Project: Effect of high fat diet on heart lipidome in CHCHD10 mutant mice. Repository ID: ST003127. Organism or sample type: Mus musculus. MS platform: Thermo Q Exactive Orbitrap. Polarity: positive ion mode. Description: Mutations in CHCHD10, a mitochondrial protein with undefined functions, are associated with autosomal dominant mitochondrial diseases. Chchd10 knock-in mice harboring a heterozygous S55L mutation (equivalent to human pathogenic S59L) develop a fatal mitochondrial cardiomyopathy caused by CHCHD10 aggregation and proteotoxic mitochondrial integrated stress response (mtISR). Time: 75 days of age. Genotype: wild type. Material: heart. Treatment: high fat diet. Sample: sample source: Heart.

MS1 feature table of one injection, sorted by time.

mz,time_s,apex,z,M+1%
630.0710,108,3.6e5,-,-
608.0887,109,5.4e5,-,-
489.1141,110,2.7e6,1,22
786.1636,110,1.3e6,1,36
487.1158,110,7.8e5,1,12
276.1914,110,7.2e5,-,-
846.3072,110,3.3e5,-,-
807.4349,110,3.1e5,1,55
696.1158,111,6.2e6,-,-
697.0977,111,4.6e6,1,21
399.1440,111,3.9e6,-,-
305.0467,111,2.1e6,1,7
343.2336,111,1.6e6,1,16
301.1519,111,1.4e6,-,-
308.0904,111,1.3e6,-,-
338.0301,111,9.7e5,-,-
369.2492,111,8.2e5,1,17
364.0645,111,8.0e5,-,-
584.2050,111,7.8e5,-,-
538.1286,111,7.8e5,1,12
718.0979,111,6.4e5,-,-
719.0802,111,5.7e5,-,-
684.2549,111,4.0e5,-,-
357.2127,112,6.3e6,1,16
522.2023,112,1.1e6,1,22
282.1192,112,8.6e5,-,-
261.1441,112,5.5e5,-,-
369.2127,112,5.5e5,-,-
734.0690,112,4.2e5,-,-
280.0916,114,5.2e6,-,-
371.0358,114,3.4e6,1,10
262.1281,114,3.0e6,-,-
284.1366,114,1.4e6,-,-
527.1578,114,1.1e6,1,22
409.2709,114,3.5e5,-,-
411.2960,114,3.4e5,-,-
268.1627,114,3.1e5,-,-
386.0256,115,4.2e6,1,11
387.0096,115,4.1e6,1,9
370.0518,115,3.7e6,1,12
408.0075,115,2.2e6,-,-
265.1113,115,2.0e6,1,11
408.9916,115,1.7e6,-,-
543.1316,115,1.3e6,1,24
424.9655,115,1.2e6,-,-
392.0336,115,6.9e5,-,-
393.0176,115,6.9e5,-,-
445.9635,115,6.3e5,-,-
446.9475,115,4.9e5,-,-
283.0185,115,4.0e5,-,-
365.1049,116,1.4e6,1,17
423.9815,116,1.3e6,-,-
443.0619,116,1.2e6,-,-
323.2171,116,1.0e6,-,-
459.0361,116,9.5e5,-,-
286.1047,116,9.3e5,-,-
323.0836,116,7.8e5,-,-
274.8728,116,7.8e5,-,-
265.2117,116,7.3e5,-,-
401.1135,116,6.9e5,-,-
360.1495,116,4.4e5,-,-
397.0590,116,3.9e5,-,-
298.9924,116,3.0e5,-,-
270.0636,116,3.0e5,-,-
267.1101,117,3.5e6,1,10
332.2538,117,2.7e6,1,18
285.1277,117,2.3e6,-,-
369.9843,117,1.5e6,-,-
448.0980,117,1.4e6,-,-
354.9845,117,1.4e6,-,-
422.8622,117,1.0e6,-,-
406.8883,117,1.0e6,-,-
285.8945,117,9.8e5,-,-
339.0107,117,9.2e5,-,-
416.1970,117,9.2e5,-,-
370.9584,117,8.6e5,-,-
534.0064,117,8.6e5,-,-
337.9080,117,8.1e5,-,-
269.9206,117,7.8e5,-,-
432.1243,117,7.8e5,-,-
390.2591,117,7.7e5,-,-
354.0103,117,7.3e5,-,-
432.1710,117,7.2e5,-,-
385.9582,117,7.0e5,-,-
532.9549,117,7.0e5,-,-
353.8819,117,6.4e5,-,-
533.0225,117,6.2e5,-,-
365.2276,117,6.2e5,-,-
370.9685,117,6.2e5,-,-
516.9805,117,5.8e5,-,-
416.9172,117,5.4e5,-,-
251.1362,117,5.3e5,-,-
424.8592,117,5.3e5,-,-
438.8362,117,5.0e5,-,-
392.9494,117,5.0e5,-,-
464.0720,117,5.0e5,-,-
496.0505,117,4.9e5,-,-
259.8920,117,4.8e5,-,-
571.9618,117,4.6e5,-,-
408.9237,117,4.5e5,-,-
